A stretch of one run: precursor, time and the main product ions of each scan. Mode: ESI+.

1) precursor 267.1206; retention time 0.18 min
peaks <- data.frame(moz = c(126.974, 131.003, 139.976, 149.011, 154.967, 155.967, 156.967, 162.994, 163.994, 172.978, 182.962, 183.961, 184.962, 190.991, 191.992, 193.990, 200.972, 201.975, 202.972, 218.984, 219.984, 220.982),
  abundance = c(14, 42, 10, 21, 22, 11, 9, 23, 11, 19, 50, 9, 25, 36, 12, 10, 49, 14, 26, 100, 40, 44))

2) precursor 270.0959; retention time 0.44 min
peaks <- data.frame(moz = c(107.052, 110.035, 121.066, 124.041, 133.064, 135.032, 136.063, 137.048, 137.062, 145.065, 151.074, 152.058, 153.043, 153.061, 160.077, 169.050, 170.060, 188.072, 270.095),
  abundance = c(4, 4, 11, 3, 7, 9, 100, 9, 8, 6, 5, 67, 6, 7, 6, 7, 4, 12, 4))

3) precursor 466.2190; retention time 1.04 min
peaks <- data.frame(moz = c(144.082, 146.061, 147.063, 159.092, 170.061, 188.071, 189.075, 205.100, 284.111),
  abundance = c(6, 25, 3, 3, 4, 100, 13, 18, 6))

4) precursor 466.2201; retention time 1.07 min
peaks <- data.frame(moz = c(118.064, 144.080, 146.060, 147.065, 159.092, 163.043, 188.071, 189.075, 205.097, 284.109),
  abundance = c(4, 4, 18, 3, 4, 3, 100, 17, 17, 4))

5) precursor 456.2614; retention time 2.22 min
peaks <- data.frame(moz = c(120.081, 134.064, 136.075, 163.040, 177.059, 208.061, 234.152, 258.188, 269.130, 276.197, 294.159, 294.208, 295.210, 395.119, 412.152, 456.261),
  abundance = c(4, 3, 4, 6, 6, 9, 9, 3, 3, 4, 4, 100, 23, 4, 3, 36))

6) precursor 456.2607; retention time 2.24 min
peaks <- data.frame(moz = c(234.152, 235.048, 276.192, 279.045, 294.207, 295.211, 456.259),
  abundance = c(6, 3, 5, 3, 100, 19, 16))

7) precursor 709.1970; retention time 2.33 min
peaks <- data.frame(moz = c(129.055, 139.039, 157.050, 163.040, 164.043, 269.081, 273.060, 295.061, 296.065, 297.074, 313.071, 314.073, 325.072),
  abundance = c(3, 4, 5, 34, 4, 12, 4, 100, 15, 8, 14, 3, 6))

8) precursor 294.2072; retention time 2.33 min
peaks <- data.frame(moz = c(151.097, 162.130, 163.040, 168.101, 190.159, 191.163, 206.117, 206.155, 207.121, 218.152, 221.061, 221.143, 222.146, 230.191, 232.210, 234.149, 235.152, 248.201, 250.214, 258.187, 276.196, 294.207),
  abundance = c(3, 8, 5, 11, 24, 3, 43, 11, 7, 5, 6, 7, 7, 4, 4, 84, 8, 28, 4, 12, 16, 100))

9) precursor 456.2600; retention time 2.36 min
peaks <- data.frame(moz = c(234.150, 248.201, 276.196, 294.206, 295.211, 308.185, 326.197, 456.260),
  abundance = c(9, 5, 6, 100, 23, 3, 10, 24))

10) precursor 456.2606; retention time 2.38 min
peaks <- data.frame(moz = c(163.039, 234.150, 235.156, 266.138, 276.200, 280.194, 294.208, 295.211, 308.186, 326.197, 327.198, 456.263),
  abundance = c(7, 14, 3, 5, 8, 3, 100, 23, 3, 18, 3, 26))

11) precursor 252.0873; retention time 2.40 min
peaks <- data.frame(moz = c(70.030, 74.026, 84.047, 88.040, 91.056, 92.059, 98.977, 105.072, 116.037, 117.036, 134.045, 135.065, 136.080, 147.046, 149.014, 180.032, 195.097),
  abundance = c(6, 11, 5, 23, 100, 12, 5, 20, 6, 6, 20, 4, 5, 6, 7, 4, 7))

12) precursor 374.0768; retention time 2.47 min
peaks <- data.frame(moz = c(117.034, 124.991, 135.045, 145.029, 161.012, 163.040, 164.043, 185.015, 189.008, 213.008, 218.996, 231.020, 237.008, 255.017, 273.029),
  abundance = c(6, 4, 20, 18, 3, 100, 9, 4, 3, 4, 4, 4, 5, 7, 15))

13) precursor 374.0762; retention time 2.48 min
peaks <- data.frame(moz = c(117.034, 124.993, 135.045, 143.002, 145.029, 161.013, 163.040, 164.044, 185.013, 203.023, 213.008, 215.054, 218.996, 231.018, 237.009, 255.018, 267.040, 273.029),
  abundance = c(9, 5, 22, 5, 18, 3, 100, 13, 4, 3, 4, 3, 5, 5, 6, 8, 3, 16))

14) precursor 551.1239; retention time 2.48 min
peaks <- data.frame(moz = c(135.044, 145.029, 163.039, 164.043, 231.019, 273.029, 393.049, 405.072, 411.059, 429.069),
  abundance = c(5, 5, 100, 9, 3, 4, 6, 3, 11, 12))

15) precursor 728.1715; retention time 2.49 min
peaks <- data.frame(moz = c(163.040, 164.043, 355.103, 374.075, 377.085, 378.088, 585.113),
  abundance = c(42, 4, 3, 5, 100, 13, 3))

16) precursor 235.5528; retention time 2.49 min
peaks <- data.frame(moz = c(89.040, 107.050, 117.034, 118.036, 124.991, 135.044, 136.061, 143.002, 145.027, 146.033, 152.987, 161.013, 163.040, 164.043, 167.002, 169.018, 170.996, 176.986, 185.016, 203.024, 213.006, 231.020),
  abundance = c(19, 6, 16, 4, 20, 39, 4, 14, 23, 5, 6, 17, 100, 8, 14, 4, 5, 4, 5, 8, 10, 15))

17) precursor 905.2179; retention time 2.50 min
peaks <- data.frame(moz = c(163.040, 164.043, 374.076, 375.083, 383.082, 411.061, 429.070, 551.123, 551.621, 552.123, 567.101, 585.111, 586.110, 747.144, 748.149),
  abundance = c(100, 10, 57, 6, 4, 5, 4, 29, 15, 6, 6, 17, 4, 23, 9))

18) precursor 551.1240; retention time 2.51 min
peaks <- data.frame(moz = c(135.044, 145.029, 163.040, 164.043, 231.018, 273.029, 377.085, 393.049, 411.062, 429.072),
  abundance = c(9, 8, 100, 8, 4, 5, 3, 6, 11, 12))

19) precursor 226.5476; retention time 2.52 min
peaks <- data.frame(moz = c(89.040, 107.051, 109.066, 110.977, 112.991, 117.035, 118.040, 123.045, 124.990, 135.044, 141.022, 143.002, 145.029, 161.011, 163.040, 164.043, 167.005, 169.018, 185.012, 200.986, 203.019, 213.006),
  abundance = c(17, 8, 6, 5, 5, 31, 5, 6, 16, 36, 7, 16, 28, 5, 100, 6, 6, 7, 7, 8, 5, 5))

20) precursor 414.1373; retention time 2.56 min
peaks <- data.frame(moz = c(137.058, 147.046, 163.040, 185.041, 187.042, 194.081, 237.009, 255.066, 265.079, 267.084, 270.106, 294.100, 295.063, 325.130, 329.086, 352.139, 354.113, 356.103, 387.129, 388.122, 396.126, 414.135),
  abundance = c(5, 10, 30, 8, 4, 7, 4, 16, 4, 4, 6, 4, 4, 6, 48, 11, 9, 13, 40, 5, 7, 100))

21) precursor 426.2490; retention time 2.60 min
peaks <- data.frame(moz = c(163.041, 234.150, 248.202, 276.196, 294.207, 295.212, 426.247),
  abundance = c(3, 10, 3, 5, 100, 21, 14))

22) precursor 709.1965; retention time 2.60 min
peaks <- data.frame(moz = c(129.055, 145.028, 157.050, 163.040, 164.045, 177.058, 269.082, 287.055, 295.061, 296.063, 297.076, 313.073, 314.067, 323.060, 325.071, 327.049, 341.067, 342.072, 359.077, 447.114, 469.116, 499.120),
  abundance = c(3, 3, 7, 100, 11, 4, 8, 6, 82, 12, 10, 9, 3, 8, 3, 4, 11, 5, 5, 5, 3, 4))

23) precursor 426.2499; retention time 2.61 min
peaks <- data.frame(moz = c(163.041, 234.150, 248.200, 276.197, 294.207, 295.210, 426.248),
  abundance = c(4, 11, 5, 6, 100, 21, 12))

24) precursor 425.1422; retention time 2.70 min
peaks <- data.frame(moz = c(97.028, 127.036, 145.027, 147.044, 163.040, 194.082, 198.092, 206.114, 234.149, 235.155, 247.046, 248.198, 251.054, 264.125, 276.195, 294.208, 295.212, 297.081, 341.155, 389.163, 407.211, 425.141),
  abundance = c(4, 3, 3, 5, 5, 4, 5, 4, 11, 4, 5, 4, 5, 4, 8, 91, 20, 3, 4, 3, 3, 100))

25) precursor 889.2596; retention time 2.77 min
peaks <- data.frame(moz = c(147.064, 177.055, 287.055, 288.060, 383.082, 449.110, 450.112, 504.172, 559.167, 611.158),
  abundance = c(4, 3, 100, 16, 3, 66, 18, 4, 3, 5))

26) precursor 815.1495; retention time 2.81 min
peaks <- data.frame(moz = c(163.039, 287.057, 288.060, 311.091, 463.088, 464.089, 639.121, 640.123, 815.157),
  abundance = c(3, 100, 18, 3, 39, 12, 19, 8, 13))

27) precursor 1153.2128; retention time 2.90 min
peaks <- data.frame(moz = c(163.040, 246.053, 287.055, 288.060, 303.053, 321.059, 339.073, 340.074, 463.086, 464.090, 639.119, 640.123, 801.146, 802.152, 815.165, 977.177, 1153.210),
  abundance = c(13, 9, 100, 16, 4, 5, 35, 4, 21, 4, 23, 6, 16, 6, 3, 4, 10))

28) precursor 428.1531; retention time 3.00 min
peaks <- data.frame(moz = c(145.031, 147.046, 151.040, 177.056, 197.058, 208.171, 265.147, 283.098, 284.111, 311.078, 329.084, 330.097, 331.095, 339.139, 341.123, 356.095, 366.151, 368.127, 401.143, 402.147, 426.202, 428.152),
  abundance = c(15, 5, 4, 29, 4, 3, 3, 3, 4, 4, 38, 4, 5, 15, 5, 9, 10, 8, 55, 10, 3, 100))

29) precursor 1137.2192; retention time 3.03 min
peaks <- data.frame(moz = c(147.045, 163.038, 230.058, 231.064, 246.053, 271.061, 272.065, 287.055, 288.059, 305.065, 323.077, 339.072, 447.095, 463.088, 464.093, 639.120, 640.127, 785.157, 786.159, 815.158, 961.187, 1137.224),
  abundance = c(16, 6, 15, 4, 7, 25, 6, 100, 17, 7, 37, 12, 8, 20, 6, 19, 6, 23, 7, 5, 8, 17))

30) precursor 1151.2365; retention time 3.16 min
peaks <- data.frame(moz = c(177.056, 260.069, 261.074, 271.061, 272.065, 317.068, 335.080, 353.087, 354.092, 355.098, 447.093, 448.095, 623.125, 624.132, 799.165, 800.182, 801.169, 975.197, 1151.235),
  abundance = c(32, 38, 9, 100, 16, 4, 10, 57, 10, 3, 29, 6, 18, 4, 15, 6, 3, 5, 17))

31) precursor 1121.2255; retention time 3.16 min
peaks <- data.frame(moz = c(147.045, 230.057, 231.066, 243.065, 259.059, 261.075, 269.045, 271.061, 272.065, 287.056, 305.066, 323.077, 324.078, 447.093, 448.095, 623.126, 624.126, 769.163, 770.166, 799.159, 945.204, 1121.218),
  abundance = c(17, 27, 9, 5, 4, 5, 7, 100, 14, 6, 12, 55, 11, 26, 4, 15, 5, 18, 9, 10, 7, 18))

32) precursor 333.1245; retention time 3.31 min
peaks <- data.frame(moz = c(123.044, 136.063, 197.074, 288.087, 289.098, 290.103, 303.076, 304.085, 317.093, 318.099, 319.099, 333.124),
  abundance = c(2, 5, 8, 3, 17, 3, 8, 4, 82, 24, 5, 100))

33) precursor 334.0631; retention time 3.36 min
peaks <- data.frame(moz = c(121.066, 136.063, 163.040, 197.072, 287.055, 288.092, 289.098, 290.108, 303.050, 303.079, 317.093, 318.097, 319.100),
  abundance = c(4, 3, 3, 8, 5, 4, 13, 3, 4, 8, 100, 29, 5))

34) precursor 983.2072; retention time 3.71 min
peaks <- data.frame(moz = c(301.072, 302.075, 331.082, 332.085, 477.103, 478.105, 507.113, 508.117, 509.118),
  abundance = c(64, 12, 100, 18, 48, 13, 81, 19, 4))

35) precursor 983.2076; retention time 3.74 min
peaks <- data.frame(moz = c(301.072, 302.074, 331.083, 332.086, 477.103, 478.107, 507.114, 508.117),
  abundance = c(51, 9, 100, 14, 37, 11, 67, 14))

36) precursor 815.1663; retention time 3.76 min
peaks <- data.frame(moz = c(177.055, 207.065, 260.068, 261.072, 287.056, 288.060, 335.075, 353.088, 441.244, 463.091),
  abundance = c(18, 4, 19, 4, 100, 14, 4, 10, 3, 8))

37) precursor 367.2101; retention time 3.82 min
peaks <- data.frame(moz = c(97.030, 121.069, 122.096, 123.088, 131.000, 132.082, 135.119, 142.089, 145.103, 157.043, 163.043, 175.039, 207.066, 217.082, 219.015, 234.148, 237.117, 245.078, 251.087, 347.179, 365.195, 367.209),
  abundance = c(21, 5, 6, 5, 5, 6, 6, 6, 7, 7, 7, 14, 11, 6, 9, 6, 9, 5, 5, 6, 22, 100))

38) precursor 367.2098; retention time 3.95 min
peaks <- data.frame(moz = c(97.029, 105.072, 119.052, 123.042, 145.027, 175.039, 181.087, 185.111, 205.094, 205.126, 207.068, 228.088, 233.031, 237.028, 273.100, 295.123, 307.153, 347.186, 349.209, 365.188, 365.226, 367.209),
  abundance = c(3, 4, 4, 3, 4, 5, 3, 3, 3, 4, 3, 4, 3, 3, 3, 4, 3, 4, 5, 7, 3, 100))

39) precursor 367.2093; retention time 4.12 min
peaks <- data.frame(moz = c(81.073, 111.044, 123.042, 123.083, 133.100, 147.115, 151.111, 177.132, 191.020, 208.096, 249.097, 251.105, 269.078, 277.139, 295.153, 307.151, 349.209, 365.194, 367.209),
  abundance = c(2, 2, 3, 3, 2, 3, 2, 2, 2, 3, 2, 2, 3, 2, 2, 2, 3, 31, 100))

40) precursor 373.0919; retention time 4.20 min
peaks <- data.frame(moz = c(137.061, 175.074, 179.036, 191.033, 298.050, 301.072, 313.071, 314.076, 315.083, 355.081),
  abundance = c(3, 3, 12, 4, 5, 4, 100, 21, 7, 9))

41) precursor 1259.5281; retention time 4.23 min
peaks <- data.frame(moz = c(97.029, 225.077, 229.073, 243.088, 261.098, 279.108, 317.067, 473.323, 501.326, 565.177, 566.179, 567.177, 717.342, 718.353, 1083.496, 1084.507, 1085.501, 1099.457, 1259.527),
  abundance = c(3, 3, 2, 4, 3, 6, 2, 4, 3, 76, 17, 4, 9, 4, 11, 3, 2, 4, 100))

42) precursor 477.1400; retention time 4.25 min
peaks <- data.frame(moz = c(300.063, 301.067, 315.087, 316.091),
  abundance = c(40, 6, 100, 15))

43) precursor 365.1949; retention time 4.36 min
peaks <- data.frame(moz = c(117.070, 131.089, 133.100, 135.119, 137.061, 159.113, 169.045, 179.066, 237.115, 247.022, 277.069, 290.046, 307.103, 307.153, 309.138, 344.220, 345.222, 348.229, 362.231, 363.177, 363.227, 365.194),
  abundance = c(2, 3, 3, 3, 2, 2, 2, 3, 3, 4, 3, 2, 2, 2, 2, 2, 4, 2, 4, 3, 6, 100))

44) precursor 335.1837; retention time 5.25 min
peaks <- data.frame(moz = c(105.071, 123.080, 131.004, 138.052, 145.051, 145.102, 177.056, 193.084, 275.123, 333.204, 335.183),
  abundance = c(6, 8, 6, 7, 6, 7, 5, 6, 6, 15, 100))

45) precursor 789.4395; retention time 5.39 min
peaks <- data.frame(moz = c(239.055, 313.053, 331.064, 332.068, 481.366, 482.373, 789.439),
  abundance = c(2, 8, 53, 6, 11, 3, 100))

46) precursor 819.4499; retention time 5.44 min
peaks <- data.frame(moz = c(123.042, 269.065, 299.074, 335.031, 343.065, 361.075, 362.078, 427.216, 427.723, 481.364, 819.450),
  abundance = c(1, 2, 2, 1, 3, 29, 2, 2, 1, 2, 100))

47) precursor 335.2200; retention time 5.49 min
peaks <- data.frame(moz = c(119.086, 123.043, 123.079, 145.105, 147.115, 191.065, 193.081, 209.155, 267.124, 277.145, 277.180, 317.091, 333.204, 335.218),
  abundance = c(4, 4, 4, 3, 4, 3, 4, 3, 3, 3, 5, 3, 17, 100))

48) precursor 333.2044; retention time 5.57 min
peaks <- data.frame(moz = c(93.072, 121.099, 123.057, 123.083, 131.001, 133.103, 137.061, 145.102, 147.118, 169.023, 243.066, 277.168, 331.185, 333.204),
  abundance = c(9, 7, 6, 5, 7, 6, 10, 6, 6, 6, 6, 8, 16, 100))

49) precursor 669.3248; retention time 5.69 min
peaks <- data.frame(moz = c(193.088, 199.026, 209.080, 223.100, 227.110, 237.112, 269.078, 323.148, 337.160, 363.220, 371.205, 425.215, 449.309, 467.191, 468.168, 468.203, 493.292, 494.297, 495.308, 512.306, 667.409, 669.326),
  abundance = c(5, 7, 4, 6, 4, 5, 8, 5, 5, 4, 5, 5, 6, 31, 4, 5, 38, 12, 6, 5, 8, 100))

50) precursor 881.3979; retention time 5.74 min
peaks <- data.frame(moz = c(437.194, 438.197, 467.195, 468.198, 469.200),
  abundance = c(60, 16, 100, 31, 5))

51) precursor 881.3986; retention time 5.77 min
peaks <- data.frame(moz = c(407.175, 437.194, 438.196, 439.233, 467.195, 468.199, 469.199),
  abundance = c(3, 65, 17, 3, 100, 37, 6))

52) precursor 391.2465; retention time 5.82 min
peaks <- data.frame(moz = c(121.104, 123.081, 135.117, 143.003, 207.051, 259.087, 277.098, 283.066, 353.197, 371.208, 389.193, 391.246),
  abundance = c(9, 7, 6, 7, 5, 7, 9, 5, 9, 10, 6, 100))

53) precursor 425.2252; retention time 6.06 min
peaks <- data.frame(moz = c(95.087, 107.087, 109.101, 124.040, 133.102, 137.059, 147.040, 147.119, 149.012, 165.045, 179.069, 193.080, 195.102, 214.178, 237.107, 251.127, 318.177, 333.173, 334.179, 351.180, 423.234, 425.230),
  abundance = c(6, 8, 6, 8, 9, 10, 11, 6, 6, 6, 8, 6, 9, 10, 9, 6, 9, 17, 7, 6, 6, 100))

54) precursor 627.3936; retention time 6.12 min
peaks <- data.frame(moz = c(315.164, 316.168, 333.175, 334.178, 351.186, 352.189, 625.321),
  abundance = c(33, 6, 100, 20, 57, 13, 3))

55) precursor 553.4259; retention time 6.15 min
peaks <- data.frame(moz = c(95.087, 119.087, 121.102, 131.087, 133.102, 145.102, 147.118, 157.102, 159.118, 171.118, 173.133, 183.118, 185.133, 187.149, 199.149, 227.180, 327.233, 341.249, 369.279, 517.404, 535.416, 553.425),
  abundance = c(11, 10, 8, 10, 12, 14, 12, 14, 16, 12, 14, 8, 17, 10, 9, 7, 9, 9, 12, 10, 14, 100))

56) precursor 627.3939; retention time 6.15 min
peaks <- data.frame(moz = c(315.164, 316.167, 333.175, 334.177, 335.175, 351.185, 352.189, 567.260),
  abundance = c(36, 7, 100, 17, 3, 60, 13, 4))

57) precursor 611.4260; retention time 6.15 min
peaks <- data.frame(moz = c(299.197, 317.209, 318.212),
  abundance = c(11, 100, 20))

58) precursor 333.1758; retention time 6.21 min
peaks <- data.frame(moz = c(107.089, 110.975, 115.979, 121.101, 123.080, 128.985, 139.004, 146.998, 153.029, 157.017, 171.034, 177.055, 189.041, 211.065, 245.105, 252.104, 263.097, 276.164, 315.165, 316.167, 331.153, 333.175),
  abundance = c(5, 10, 3, 3, 4, 6, 4, 8, 4, 4, 5, 4, 6, 4, 3, 4, 5, 7, 51, 6, 6, 100))

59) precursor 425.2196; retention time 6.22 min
peaks <- data.frame(moz = c(99.045, 119.086, 123.043, 133.108, 179.068, 179.108, 195.101, 205.198, 209.078, 219.095, 223.090, 237.111, 251.125, 295.152, 315.165, 316.168, 331.164, 333.175, 334.177, 351.186, 352.185, 423.231),
  abundance = c(4, 5, 8, 5, 10, 5, 6, 4, 4, 7, 6, 13, 7, 4, 43, 10, 4, 100, 21, 43, 10, 5))

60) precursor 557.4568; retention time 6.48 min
peaks <- data.frame(moz = c(95.087, 105.071, 119.086, 133.101, 135.118, 147.119, 161.133, 173.134, 175.149, 187.149, 189.165, 201.165, 231.214, 279.236, 303.233, 317.251, 331.268, 387.327, 521.435, 539.443, 540.445, 557.455),
  abundance = c(7, 7, 8, 4, 6, 6, 12, 6, 10, 5, 5, 5, 5, 6, 7, 7, 5, 5, 11, 11, 5, 100))

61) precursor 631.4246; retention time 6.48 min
peaks <- data.frame(moz = c(317.180, 318.181, 335.190, 336.193, 337.195, 353.201, 354.204, 355.208, 595.405),
  abundance = c(37, 7, 100, 18, 3, 80, 17, 3, 4))

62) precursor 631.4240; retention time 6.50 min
peaks <- data.frame(moz = c(311.147, 317.179, 318.183, 335.190, 336.193, 337.169, 353.201, 354.205),
  abundance = c(3, 34, 7, 100, 18, 3, 86, 15))

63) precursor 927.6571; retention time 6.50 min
peaks <- data.frame(moz = c(317.180, 318.181, 335.190, 336.194, 337.200, 341.206, 349.168, 353.201, 354.203, 355.207, 371.210, 595.404, 596.409, 597.401, 613.415, 614.415, 629.396, 631.421, 632.420),
  abundance = c(19, 5, 96, 19, 4, 11, 5, 100, 20, 3, 11, 47, 12, 5, 25, 10, 3, 22, 9))

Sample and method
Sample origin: Ceratotherium simum simum
MS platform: maXis
Preparation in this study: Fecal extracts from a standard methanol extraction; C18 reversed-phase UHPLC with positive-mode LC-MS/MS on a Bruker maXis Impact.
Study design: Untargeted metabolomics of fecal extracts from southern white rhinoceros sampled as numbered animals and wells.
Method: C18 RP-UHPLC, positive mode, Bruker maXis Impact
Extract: methanol
Material: feces
Dataset: SD Zoo - TheWilds - Maxis
Tags: Rhino, fecal
